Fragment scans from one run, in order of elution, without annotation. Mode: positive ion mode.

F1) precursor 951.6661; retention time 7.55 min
            MZ  Intensity [%]
-----------------------------
      157.0938              1
      226.9324              3
      336.9814              1
      454.8282              1
      499.3508              1
      540.8428              1
      951.6670            100

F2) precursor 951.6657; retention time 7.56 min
            MZ  Intensity [%]
-----------------------------
      151.0531              1
      158.9415              1
      226.9308              3
      327.2204              1
      339.1794              1
      339.2771              1
      439.9499              1
      616.7935              1
      951.6666            100

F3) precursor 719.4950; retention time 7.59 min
            MZ  Intensity [%]
-----------------------------
      174.9312              5
      175.0098              3
      184.0527              4
      200.9315              3
      264.9179              3
      301.1177              3
      310.9083              3
      716.4588             35
      716.9639             38
      717.4673             27
      717.9524              7
      719.4931            100

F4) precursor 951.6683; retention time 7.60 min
            MZ  Intensity [%]
-----------------------------
       90.9425              2
       99.0476              1
      226.9319              1
      279.2018              1
      339.1795              1
      588.5628              2
      738.9939              1
      951.6671            100

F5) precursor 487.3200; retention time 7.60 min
            MZ  Intensity [%]
-----------------------------
      234.0475              3
      484.3184              3
      484.4688              3
      484.8134              3
      485.1099              6
      487.3219            100

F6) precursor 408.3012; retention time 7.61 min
            MZ  Intensity [%]
-----------------------------
       80.9828             17
       93.9925             16
       94.9991              6
      108.0107              7
      122.0273              8
      136.0458             18
      150.0635              6
      151.0691              4
      164.0792             20
      178.0978             42
      179.1023              4
      192.1133             12
      193.1204              5
      206.1320             27
      221.1529              7
      222.1631              3
      248.1449             17
      250.1604            100
      251.1668             11
      266.1571             24
      267.1618              5
      278.1965              5

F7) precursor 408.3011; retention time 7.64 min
            MZ  Intensity [%]
-----------------------------
       80.9823             21
       93.9924             21
       94.9994              3
      108.0103              9
      122.0285              6
      136.0446             11
      137.0519              6
      150.0626             19
      151.0695              3
      164.0800             21
      165.0857              4
      178.0971             28
      179.1021              4
      192.1151             13
      206.1308             17
      207.1341              2
      221.1559             10
      248.1448              9
      249.1479              3
      250.1608            100
      251.1653             13
      266.1568             32

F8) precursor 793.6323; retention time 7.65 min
            MZ  Intensity [%]
-----------------------------
       80.9827             11
       93.9921              5
      136.0443              3
      150.0625              6
      164.0806              7
      178.0967             12
      192.1147              6
      206.1312             11
      220.1479              6
      221.1558             68
      222.1606             12
      236.1435             12
      248.1465              7
      250.1610            100
      251.1633             16
      266.1574             34
      267.1607              5
      362.2931             13
      363.2988              4
      406.2843             14
      407.2963              3
      408.3004              9

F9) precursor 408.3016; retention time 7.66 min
            MZ  Intensity [%]
-----------------------------
       80.9825             23
       93.9912             31
       94.9982              8
      122.0271             11
      123.0349              4
      136.0427             13
      138.0270              4
      150.0612             15
      151.0698              7
      164.0799             23
      165.0873              8
      178.0950             31
      179.1024              8
      192.1156              9
      206.1284             19
      221.1547              7
      248.1440              6
      250.1610            100
      251.1658              9
      266.1567             34
      331.2082              4
      373.1954              4

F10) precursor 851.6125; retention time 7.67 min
            MZ  Intensity [%]
-----------------------------
      295.1830              1
      313.1932              2
      331.2033              4
      332.2073              1
      667.6041              1
      849.5330              1
      851.6132            100

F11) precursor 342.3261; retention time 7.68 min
            MZ  Intensity [%]
-----------------------------
       85.0657             16
      285.2061             18
      295.1819             35
      297.1808             18
      301.2046             20
      313.1967             53
      314.1943             25
      317.1840             31
      324.3134             44
      324.3510             95
      331.2065            100
      332.2119             63

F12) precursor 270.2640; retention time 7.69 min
            MZ  Intensity [%]
-----------------------------
       71.0454              5
       85.0649              3
      148.0596              4
      157.0728              5
      166.9741              3
      186.1975              6
      226.2313              4
      270.2639            100

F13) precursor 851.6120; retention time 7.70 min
            MZ  Intensity [%]
-----------------------------
      313.1890              1
      331.2014              2
      667.6078              1
      851.6120            100

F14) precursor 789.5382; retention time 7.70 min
            MZ  Intensity [%]
-----------------------------
      184.0494              1
      249.1870              1
      310.2698              1
      789.5386            100

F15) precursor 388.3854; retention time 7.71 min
            MZ  Intensity [%]
-----------------------------
       91.0198             46
       92.0242              3
      136.0837              2
      225.0259              2
      283.2462              2
      296.3167             75
      297.3198             21
      298.3187              3
      388.3858            100

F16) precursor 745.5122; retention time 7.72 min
            MZ  Intensity [%]
-----------------------------
      200.9333              1
      745.5107            100

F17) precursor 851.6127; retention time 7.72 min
            MZ  Intensity [%]
-----------------------------
      226.9324              1
      278.1938              1
      330.1366              1
      667.6068              3
      668.6089              2
      734.4395              1
      849.5458              1
      851.6130            100

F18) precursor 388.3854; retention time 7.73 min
            MZ  Intensity [%]
-----------------------------
       91.0196             50
       92.0218              4
      121.0728              2
      148.9961              2
      184.8656              4
      283.2444              4
      296.3175             76
      297.3221             20
      298.3255              2
      388.3860            100

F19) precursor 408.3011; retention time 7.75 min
            MZ  Intensity [%]
-----------------------------
       80.9812             18
       81.9838              3
       93.9925             19
      108.0096              8
      122.0277              9
      136.0448             16
      137.0532              4
      150.0629             19
      151.0692              5
      164.0795             25
      165.0899              3
      178.0967             28
      179.1034              5
      192.1147             10
      206.1296             22
      207.1341              6
      220.1474              3
      221.1576             13
      248.1479              4
      250.1610            100
      251.1629             13
      266.1581              9

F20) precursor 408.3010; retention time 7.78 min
            MZ  Intensity [%]
-----------------------------
       80.9825             20
       93.9919             22
       95.0010              4
      108.0099             10
      109.0176              3
      122.0276              6
      136.0453             12
      137.0512              5
      150.0624             16
      151.0692              4
      164.0803             21
      165.0856              3
      178.0969             33
      179.1034              5
      192.1139             12
      206.1318             22
      220.1474              3
      221.1554             13
      248.1458              8
      250.1611            100
      251.1640             12
      266.1563              8

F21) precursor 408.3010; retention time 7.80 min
            MZ  Intensity [%]
-----------------------------
       80.9810             15
       93.9920             33
       95.0003              7
       98.9502             12
      108.0106              9
      136.0447             21
      150.0622             18
      151.0679              6
      154.9863             10
      164.0796             29
      178.0965             21
      192.1113             18
      206.1294             10
      221.1554             10
      248.1451              6
      250.1622            100
      251.1659              5
      266.1556             16

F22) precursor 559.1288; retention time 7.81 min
            MZ  Intensity [%]
-----------------------------
       80.9124              3
      226.9324              3
      288.8350              2
      437.1238              3
      559.1295            100

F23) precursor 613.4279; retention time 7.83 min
            MZ  Intensity [%]
-----------------------------
       90.9439              1
      184.8666              1
      226.9343              1
      262.9013              1
      289.0671              1
      327.2149              2
      331.1442              1
      423.3344              1
      611.9053              1
      613.4284            100

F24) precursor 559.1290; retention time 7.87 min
            MZ  Intensity [%]
-----------------------------
      128.9257              5
      216.9238              5
      220.9246              4
      288.8296              6
      556.3544              5
      559.1288            100

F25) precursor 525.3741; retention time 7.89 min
            MZ  Intensity [%]
-----------------------------
      140.0401              5
      194.9147              7
      525.3743            100

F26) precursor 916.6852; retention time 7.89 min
            MZ  Intensity [%]
-----------------------------
       86.0616              4
      104.0747             27
      105.0763              4
      184.0502             21
      185.0580              4
      216.9071              4
      264.2496              4
      339.1729              4
      492.3805             10
      510.3877             51
      511.3914             12
      512.3879              7
      548.5388             12
      549.5403              8
      572.3476              6
      594.6779              4
      898.6652              9
      899.6786             10
      900.6649              3
      912.6463              5
      914.6649              4
      916.6850            100

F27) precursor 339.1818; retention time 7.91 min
            MZ  Intensity [%]
-----------------------------
      157.0737            100
      229.0965             90
      339.1865             84

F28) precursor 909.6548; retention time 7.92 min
            MZ  Intensity [%]
-----------------------------
       86.0610              1
      118.0689              1
      158.9370              1
      173.1316              2
      184.0553              1
      226.9305              1
      283.0095              1
      285.9731              1
      381.2911              2
      390.0206              2
      445.2701              1
      513.1627              1
      548.5463              1
      851.5580              4
      909.6525            100

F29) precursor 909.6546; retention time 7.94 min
            MZ  Intensity [%]
-----------------------------
      264.2498              1
      378.2879              1
      381.2910              4
      382.2858              1
      412.8515              1
      451.1668              1
      505.1954              1
      513.1873              1
      553.2437              1
      587.5439              1
      588.5488              1
      851.5699              2
      852.5633              1
      909.6542            100

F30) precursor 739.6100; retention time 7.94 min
            MZ  Intensity [%]
-----------------------------
      378.2809             11
      378.7822              5
      379.2813              2
      381.2890            100
      382.2921             22
      383.2939              2

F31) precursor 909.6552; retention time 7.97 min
            MZ  Intensity [%]
-----------------------------
      390.0291              1
      587.5577              1
      588.5537              1
      851.5673              1
      852.5641              1
      909.6542            100

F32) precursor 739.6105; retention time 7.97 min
            MZ  Intensity [%]
-----------------------------
      184.0512             10
      216.9023             10
      381.2878            100
      382.2937             20
      398.8106              5
      427.1986              5
      737.5078              5

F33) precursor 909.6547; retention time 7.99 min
            MZ  Intensity [%]
-----------------------------
      390.0293              1
      851.5586              1
      852.5542              1
      909.6547            100

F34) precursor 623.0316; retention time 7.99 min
            MZ  Intensity [%]
-----------------------------
      269.9212              4
      289.9276              5
      331.9432              9
      351.9477              6
      353.9480              4
      393.9617             18
      413.9697             10
      415.9657             12
      455.9823             16
      457.9772              7
      475.9903             16
      477.9857             30
      540.0039             81
      541.0075              6
      558.0154             24
      623.0319            100

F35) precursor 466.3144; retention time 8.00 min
            MZ  Intensity [%]
-----------------------------
      111.0527              2
      128.9228              3
      154.9858              2
      185.8694              3
      262.8582              2
      262.9063              2
      458.4935              2
      463.2458              2
      466.3134            100

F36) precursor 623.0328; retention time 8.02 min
            MZ  Intensity [%]
-----------------------------
      125.9618              4
      289.9320              5
      329.9501              4
      331.9400             10
      351.9535              7
      393.9633             20
      413.9703             11
      415.9662             11
      455.9814             16
      457.9764              5
      475.9913             17
      477.9839             34
      478.9816              4
      540.0034             85
      541.0071             11
      558.0162             30
      623.0325            100

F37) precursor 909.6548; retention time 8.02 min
            MZ  Intensity [%]
-----------------------------
      104.0728              1
      184.0516              1
      282.9637              1
      341.1960              1
      445.2625              2
      548.5396              1
      561.8139              1
      584.2931              1
      587.5451              1
      851.5621              3
      852.5594              2
      907.6301              1
      907.7009              1
      909.6550            100

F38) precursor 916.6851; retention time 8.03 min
            MZ  Intensity [%]
-----------------------------
      104.0748             40
      105.0819              7
      184.0501             22
      350.0167              4
      352.8720              4
      368.0393              6
      390.8549              3
      492.3759              5
      493.3869              4
      510.3889             61
      511.3880             11
      512.3965              8
      541.3687              4
      548.5410             13
      572.3377              7
      573.3356              4
      587.5495              4
      898.6696             10
      899.6797              6
      900.7004              4
      914.6774              4
      916.6801            100

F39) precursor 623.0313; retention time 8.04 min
            MZ  Intensity [%]
-----------------------------
      287.9337              4
      289.9270              6
      309.9408              4
      331.9430             10
      351.9527              7
      393.9617             18
      413.9703             13
      415.9641             12
      455.9812             13
      457.9772              6
      475.9878             18
      477.9839             33
      540.0034             81
      541.0082             11
      558.0145             25
      623.0316            100

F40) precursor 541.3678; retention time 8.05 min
            MZ  Intensity [%]
-----------------------------
       64.9395              5
       80.9098              3
      128.9245              4
      184.8659             17
      200.9301             12
      256.2448              4
      284.2821              7
      311.2810              6
      401.1851              3
      541.3698            100

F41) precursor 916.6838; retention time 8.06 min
            MZ  Intensity [%]
-----------------------------
      104.0742             50
      184.0506             27
      226.9315              8
      341.2020              5
      350.0335              4
      368.0354              4
      451.2502              3
      492.3825             10
      510.3241              4
      510.3892             65
      511.3893             24
      512.3929              3
      530.5252              5
      548.5408              9
      549.9681              4
      572.3591              5
      898.6713             10
      899.6813              7
      916.6805            100

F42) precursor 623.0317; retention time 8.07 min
            MZ  Intensity [%]
-----------------------------
      287.9326              4
      289.9289              6
      290.9138              5
      291.9248              4
      311.9361              4
      331.9408              9
      333.9374              4
      351.9507              8
      373.9579              5
      393.9619             19
      413.9717             13
      415.9648             11
      455.9827             17
      457.9761              7
      475.9898             20
      477.9848             34
      478.9822              5
      540.0037             96
      541.0068             12
      558.0161             28
      559.0150              4
      623.0316            100

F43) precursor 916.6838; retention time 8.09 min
            MZ  Intensity [%]
-----------------------------
      104.0749             41
      105.0784             10
      132.9580              3
      184.0513             10
      185.0557              3
      186.0554              4
      301.2023              4
      398.2788              6
      492.3804             11
      510.3885             67
      511.3905             12
      512.3970              4
      530.5289              7
      548.5425              5
      549.5369              6
      550.5497              4
      572.3458              5
      573.3351              5
      590.3516              4
      898.6747              7
      899.6775              7
      916.6840            100

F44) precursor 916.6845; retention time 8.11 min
            MZ  Intensity [%]
-----------------------------
       86.0620              3
      104.0744             26
      184.0525             19
      226.9327              6
      339.1943              3
      492.3702              8
      493.3769              6
      510.3898             65
      511.3938             15
      530.5411              4
      531.5199              3
      537.3983              4
      548.5333              9
      549.5379              7
      572.3456             10
      898.6631              5
      899.6760              6
      916.6848            100

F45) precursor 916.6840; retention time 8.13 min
            MZ  Intensity [%]
-----------------------------
      104.0749             51
      184.0494             18
      226.9361              4
      309.2638              5
      325.1970              4
      369.2064              4
      371.2096              3
      492.3766              4
      493.3850              4
      510.3900             45
      511.3947             15
      512.3952              6
      530.5500              3
      548.5435              6
      549.5456              7
      572.3411              4
      573.3410              3
      898.6785              9
      899.6818              5
      900.6765              4
      914.6486              5
      916.6876            100

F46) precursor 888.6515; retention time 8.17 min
            MZ  Intensity [%]
-----------------------------
      104.0753             47
      184.0494             15
      226.9337              7
      357.1924              6
      397.2373              5
      482.3438             13
      483.3575             14
      502.5038              5
      510.3972             17
      511.3977              8
      518.4961              7
      520.5042              7
      544.3085             16
      701.6115              7
      870.6330             12
      871.6314              6
      885.5759              8
      888.6512            100

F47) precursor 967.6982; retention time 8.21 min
            MZ  Intensity [%]
-----------------------------
      226.9333              1
      602.5885              1
      967.6995            100

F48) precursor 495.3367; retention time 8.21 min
            MZ  Intensity [%]
-----------------------------
      158.9420              2
      184.8640              3
      226.9327              1
      242.8313              1
      346.7799              1
      360.7646              1
      495.3352            100

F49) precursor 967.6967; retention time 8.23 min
            MZ  Intensity [%]
-----------------------------
      339.1854              1
      451.2482              1
      967.6976            100

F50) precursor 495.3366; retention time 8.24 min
            MZ  Intensity [%]
-----------------------------
      158.9362              1
      184.0493              1
      184.8653              1
      242.8332              1
      244.8301              1
      252.8572              1
      355.1843              1
      356.8229              1
      492.3714              1
      495.3362            100

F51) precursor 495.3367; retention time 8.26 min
            MZ  Intensity [%]
-----------------------------
      157.0582              1
      184.8676              3
      185.8662              1
      242.8303              1
      492.8396              1
      495.3351            100

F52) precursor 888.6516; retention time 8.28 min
            MZ  Intensity [%]
-----------------------------
      104.0743             88
      184.0497             30
      226.9344             10
      482.3542             41
      483.3765              6
      502.4868              7
      510.3912             20
      511.3801             11
      520.5021             12
      521.5092             10
      546.8462              6
      701.6125             14
      702.6050              6
      870.6506             13
      871.6395              7
      888.6501            100

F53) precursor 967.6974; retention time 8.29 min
            MZ  Intensity [%]
-----------------------------
       90.9423              1
      104.0753              1
      128.9247              1
      158.9385              1
      200.9342              1
      226.9378              1
      347.7732              1
      967.6962            100

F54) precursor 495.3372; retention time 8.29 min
            MZ  Intensity [%]
-----------------------------
      158.9384              2
      184.8653              6
      185.8683              2
      226.9307              2
      242.8277              3
      252.8575              2
      288.8270              2
      290.8278              2
      346.7759              3
      495.3367            100

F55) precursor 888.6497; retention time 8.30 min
            MZ  Intensity [%]
-----------------------------
       83.0484              5
      104.0741             44
      166.0391              6
      184.0484              9
      200.9353              6
      446.7097              9
      482.3579             30
      510.3896             28
      511.3919             12
      520.5047              8
      521.5057              6
      559.5240              5
      687.4940              5
      701.6208              7
      870.6401             15
      871.6862              7
      888.6498            100

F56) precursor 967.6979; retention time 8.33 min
            MZ  Intensity [%]
-----------------------------
       90.9426              6
      140.0418              4
      226.9328             13
      301.1422              4
      327.2305              4
      339.1812              4
      363.9373              4
      519.2639              6
      644.0359              5
      964.6729              4
      965.6853             14
      967.6989            100

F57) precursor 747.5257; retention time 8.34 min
            MZ  Intensity [%]
-----------------------------
       95.0513              3
      184.0498              8
      200.9303              5
      226.9338              3
      272.8462              2
      312.2812              2
      416.8555              2
      747.5262            100

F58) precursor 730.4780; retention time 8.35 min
            MZ  Intensity [%]
-----------------------------
      110.0395              3
      128.9263              4
      144.0491              4
      184.0533              3
      252.8591              4
      261.1361              4
      311.2873              5
      324.8036              3
      346.7715              3
      390.8656              3
      727.9858              3
      730.4802            100

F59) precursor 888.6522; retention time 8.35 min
            MZ  Intensity [%]
-----------------------------
      104.0733             19
      105.0781              5
      184.0525             13
      226.9311              5
      368.0413              5
      482.3538             31
      492.3795              5
      510.3895             25
      520.5014             14
      521.5073              7
      572.3486              4
      587.5399              7
      870.6515              8
      886.6155              6
      888.6500            100

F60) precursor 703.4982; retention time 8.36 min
            MZ  Intensity [%]
-----------------------------
       85.0699              1
      166.0651              1
      184.8626              1
      226.9321              2
      311.2815              1
      312.2878              1
      313.2897              2
      446.7051              1
      700.4741              1
      703.4979            100

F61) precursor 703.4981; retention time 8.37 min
            MZ  Intensity [%]
-----------------------------
       89.0263              2
      133.0554              2
      184.0484              2
      184.8684              5
      200.9309              2
      226.9420              2
      346.7785              2
      362.8452              2
      446.7192              2
      699.9844              3
      700.3928              2
      700.4904              3
      703.4991            100

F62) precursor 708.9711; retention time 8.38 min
            MZ  Intensity [%]
-----------------------------
       90.9410              3
      144.0524              3
      184.8621              5
      200.9321              3
      226.9330              4
      284.8051              4
      338.0662              4
      344.7816              4
      644.0160              3
      705.5106              7
      708.9670            100

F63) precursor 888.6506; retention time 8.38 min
            MZ  Intensity [%]
-----------------------------
      104.0738             36
      184.0511             18
      284.8036              7
      312.8232              5
      352.7902              5
      356.7906              6
      368.0428              5
      405.2731              6
      419.2643              6
      482.3566             25
      483.3710              6
      502.4849              7
      510.3902             29
      511.3917              7
      518.4869              5
      544.3126             12
      572.3450              7
      702.6174              9
      703.6272              8
      870.6324             12
      871.6260              8
      888.6516            100

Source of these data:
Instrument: maXis
Run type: blank
Method: C18 reverse phase, ESI positive, maXis
Title: Sarcophyton coral samples from Palau
